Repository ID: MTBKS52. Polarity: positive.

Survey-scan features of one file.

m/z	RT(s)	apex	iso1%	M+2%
621.607	945	5.4e1	-	-
572.517	945	4.0e1	-	-
583.589	945	4.0e1	-	-
569.582	945	4.0e1	-	-
647.619	945	3.4e1	-	-
511.495	945	3.2e1	-	-
611.616	945	3.2e1	-	-
186.979	945	3.1e1	-	-
507.466	945	2.7e1	-	-
115.965	945	2.2e1	-	-
720.715	945	1.7e1	-	-
650.651	946	7.2e1	-	-
648.631	946	7.1e1	-	-
610.622	946	6.7e1	-	-
963.593	946	5.3e1	-	-
619.589	946	5.2e1	-	-
555.558	946	4.7e1	-	-
516.461	946	2.1e1	-	-
341.258	946	1.6e1	-	-
597.503	946	1.6e1	-	-
733.721	946	1.1e1	-	-
596.594	946	7.3e1	-	-
607.583	946	5.0e1	-	-
482.462	946	4.5e1	-	-
656.599	946	3.5e1	-	-
672.639	946	3.3e1	-	-
478.439	946	2.1e1	-	-
965.592	946	2.1e1	-	-
456.458	946	1.9e1	-	-
681.696	946	1.4e1	-	-
512.504	947	5.8e1	-	-
498.492	947	5.0e1	-	-
427.312	947	3.9e1	-	-
534.490	947	6.6e1	50	-
586.530	947	4.8e1	-	-
678.677	947	4.4e1	-	-
145.955	947	3.7e1	-	-
631.587	947	3.6e1	-	-
667.670	947	2.2e1	-	-
472.479	947	1.8e1	-	-
495.475	947	1.6e1	-	-
129.988	947	1.4e1	-	-
510.499	948	7.1e1	-	-
496.483	948	5.8e1	-	-
637.642	948	4.6e1	-	-
700.658	948	3.2e1	-	-
742.723	948	1.5e1	-	-
765.460	948	1.4e1	-	-
602.556	948	7.2e1	-	-
633.606	948	3.7e1	-	-
673.631	948	2.9e1	-	-
519.478	948	1.9e1	-	-
549.521	949	4.1e1	-	-
560.512	949	7.2e1	-	-
638.637	949	6.6e1	-	-
567.564	949	6.1e1	-	-
666.650	949	4.2e1	-	-
603.547	949	4.1e1	-	-
934.619	949	2.4e1	-	-
486.506	949	1.6e1	-	-
953.534	949	1.4e1	-	-
245.880	949	1.1e1	-	-
110.017	949	1.1e1	-	-
144.981	950	7.1e1	-	-
676.663	950	5.4e1	56	-
614.558	950	4.7e1	-	-
541.530	950	4.2e1	-	-
643.586	950	3.8e1	-	-
670.612	950	3.5e1	-	-
653.664	950	3.4e1	-	-
485.492	950	1.5e1	-	-
740.681	950	1.4e1	-	-
660.630	950	7.1e1	-	-
532.475	950	4.8e1	-	-
523.491	950	4.2e1	-	-
113.013	950	3.7e1	-	-
528.531	950	3.4e1	-	-
675.645	950	2.4e1	-	-
687.637	950	2.2e1	-	-
383.275	950	1.6e1	-	-
534.499	951	7.3e1	-	-
1005.557	951	7.1e1	-	-
600.545	951	6.4e1	-	-
508.475	951	6.1e1	-	-
674.655	951	5.8e1	-	-
871.488	951	3.2e1	-	-
561.519	951	3.2e1	-	-
549.511	951	4.6e1	-	-
186.978	951	3.5e1	-	-
651.645	951	3.4e1	-	-
480.434	951	3.2e1	-	-
537.513	952	4.5e1	-	-
470.470	952	2.9e1	-	-
912.538	952	2.4e1	-	-
865.458	952	2.2e1	-	-
831.458	952	2.2e1	-	-
585.610	952	2.0e1	-	-
102.082	952	1.7e1	-	-
165.987	952	1.3e1	-	-
551.533	952	6.7e1	-	-
